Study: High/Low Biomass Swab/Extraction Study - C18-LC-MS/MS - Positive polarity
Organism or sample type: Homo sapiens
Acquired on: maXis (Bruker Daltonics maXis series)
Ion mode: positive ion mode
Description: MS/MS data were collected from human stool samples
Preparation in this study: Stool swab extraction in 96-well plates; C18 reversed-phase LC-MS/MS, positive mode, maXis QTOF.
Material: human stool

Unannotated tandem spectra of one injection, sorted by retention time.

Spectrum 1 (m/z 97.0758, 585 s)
95.1999 11
97.0777 100

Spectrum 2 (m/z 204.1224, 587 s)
101.0613 55
102.0708 58
113.1001 32
121.0915 25
130.0862 38
144.0965 22
147.0422 21
161.0801 32
162.1265 41
163.0950 25
164.1173 24
176.1034 9
183.8729 3
189.1035 47
204.1255 100

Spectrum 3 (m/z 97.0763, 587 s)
96.9248 46
97.0763 100

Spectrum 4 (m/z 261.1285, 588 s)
90.9747 5
91.9806 6
114.0600 7
125.0910 8
154.9672 7
176.0824 5
178.1303 6
184.8854 5
186.1148 5
193.0071 5
201.1020 7
204.1143 7
205.1154 5
209.1588 5
214.0025 6
219.1520 5
221.1078 6
227.1690 8
233.1095 6
233.1763 6
238.9957 7
261.1307 100

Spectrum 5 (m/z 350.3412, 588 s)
97.1031 14
123.1216 18
131.0732 18
163.1484 12
195.0815 14
204.9702 12
215.1267 12
232.1755 14
238.9097 15
246.0238 14
246.0830 11
272.0401 15
276.0819 11
283.1598 14
292.1697 12
293.1391 18
318.2490 11
321.3153 20
333.3231 16
334.3189 15
348.3090 16
350.3429 100

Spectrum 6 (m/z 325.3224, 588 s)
90.9781 36
158.9655 41
170.0278 25
173.1373 15
190.8999 17
191.0575 18
209.2276 17
256.0914 15
257.1047 23
260.1128 19
263.2646 18
265.2264 20
267.1532 15
268.1095 16
281.2594 16
281.3061 17
283.2769 24
306.1753 18
323.1788 17
323.3070 26
323.8096 16
325.3219 100

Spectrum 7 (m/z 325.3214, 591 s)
87.0468 32
90.9794 54
98.0947 30
158.9636 88
171.1518 31
184.8849 19
186.2201 34
190.9049 33
194.8728 28
195.2115 21
200.8687 59
201.2380 23
213.0694 28
255.1181 41
309.1492 35
309.2121 25
322.3436 28
323.1866 30
323.2152 31
323.2581 39
323.3045 30
325.3204 100

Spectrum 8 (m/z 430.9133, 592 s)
90.9761 22
159.9716 18
193.1311 14
196.1712 12
200.0667 13
212.0898 21
216.9264 20
226.9521 100
228.1875 12
233.0771 14
270.9782 12
292.9684 21
293.1862 13
295.0138 15
295.1299 25
362.9378 13
365.1359 44
371.8354 16
382.9120 17
415.2348 13
429.2057 12
429.3075 36

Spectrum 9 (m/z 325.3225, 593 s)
90.9787 27
97.0990 19
97.1206 20
133.1021 10
137.9626 2
143.1219 13
156.1349 15
158.9688 37
190.8996 35
195.9652 24
216.9205 17
227.2065 14
239.9953 16
265.1936 26
269.2659 22
276.1442 17
306.1122 12
323.1874 19
323.3048 24
325.3211 100

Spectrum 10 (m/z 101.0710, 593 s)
81.1153 7
101.0708 100

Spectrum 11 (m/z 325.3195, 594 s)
90.9738 46
125.1370 22
140.1146 45
158.9639 100
160.8527 23
185.1661 16
186.2282 16
191.0670 18
201.1167 26
214.1008 13
218.1313 29
227.2092 17
235.1471 32
240.0597 10
265.0962 20
267.2012 22
282.3032 20
283.1624 22
284.1368 22
285.2774 21
285.9494 26
302.2629 3

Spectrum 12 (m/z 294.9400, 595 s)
90.9775 27
158.9633 58
172.0897 14
179.1798 19
190.0764 13
196.0934 17
208.1101 16
211.1094 12
214.1419 17
220.1153 12
226.7513 12
226.9502 100
226.9831 13
227.9624 24
228.9661 18
253.1692 15
254.1032 11
255.1324 16
280.1498 13
291.9519 12
293.1571 17
293.1975 13

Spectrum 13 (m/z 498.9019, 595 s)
90.9775 38
158.9643 83
166.0945 23
226.9527 100
226.9908 18
227.0687 19
234.0056 16
242.8529 18
254.1000 21
261.1428 14
294.9348 17
314.1687 19
320.8608 20
333.1743 16
337.0359 17
353.3582 23
362.9303 24
363.9229 21
430.9193 21
455.1921 24
480.4060 18
497.2498 18

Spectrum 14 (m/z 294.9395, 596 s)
90.8969 7
90.9764 80
105.0734 12
116.0839 12
158.9672 75
159.0577 8
159.1179 13
159.9689 17
160.9716 10
173.1163 18
176.9777 18
182.1837 9
184.8879 18
210.1112 14
213.1046 14
220.1065 21
224.1333 14
226.9509 100
227.1317 8
227.9205 5
228.9602 10
252.1106 9

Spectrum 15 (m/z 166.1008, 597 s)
83.9312 13
87.0459 9
91.0581 10
107.0629 12
108.0700 20
109.0436 13
109.0726 7
123.0928 13
124.0876 39
125.0845 17
125.8834 5
126.0753 15
148.0857 20
149.0839 20
150.1004 10
166.0985 100

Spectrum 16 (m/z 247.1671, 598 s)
109.1016 49
124.0879 100
125.0763 55
125.1304 14
137.9649 30
148.0877 30
159.0700 25
172.0973 28
178.1140 47
186.1167 41
187.0839 40
188.9951 32
189.1126 30
190.1037 32
190.1558 34
206.1299 34
206.1499 11
245.0948 27

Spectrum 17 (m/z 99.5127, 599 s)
78.9984 15
79.0183 5
79.9959 8
83.9958 5
87.0032 17
88.0041 76
89.0014 28
89.9457 4
90.0053 8
92.0071 4
92.9491 5
96.0104 6
96.9481 4
97.0096 100
98.0067 15

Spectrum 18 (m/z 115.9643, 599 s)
74.9415 17
86.9448 13
97.9530 12
97.9707 11
98.9529 21
102.0083 13
105.0202 15
109.8796 7
112.9519 14
115.9638 100

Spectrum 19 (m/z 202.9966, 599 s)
97.0989 63
115.9809 50
116.9722 52
123.0793 42
125.9871 49
130.0052 50
133.9764 100
145.9614 63
161.9725 80
162.0037 46
162.0730 57
162.9905 50
178.9640 49
179.0012 62
179.9803 70
180.0188 56
180.9697 47
186.0170 76
187.1110 56
192.9155 55
197.9936 49
200.0524 57

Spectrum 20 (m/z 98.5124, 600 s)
74.9362 3
77.9983 17
78.9981 5
79.0183 9
82.9977 6
86.0062 5
87.0040 100
88.0036 15
88.0227 24
89.0041 3
89.0278 3
90.0066 8
91.0085 3
96.0097 65
97.0098 28

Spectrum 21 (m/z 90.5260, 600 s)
77.9957 3
79.0171 44
79.0815 3
80.0334 7
80.9918 3
82.0131 4
87.0033 31
88.0033 9
88.0233 100
89.0043 3
89.0233 4

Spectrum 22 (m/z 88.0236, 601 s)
74.9398 43
77.0019 74
77.9947 53
78.9984 53
79.0161 54
79.9929 50
86.0071 100
88.0260 46
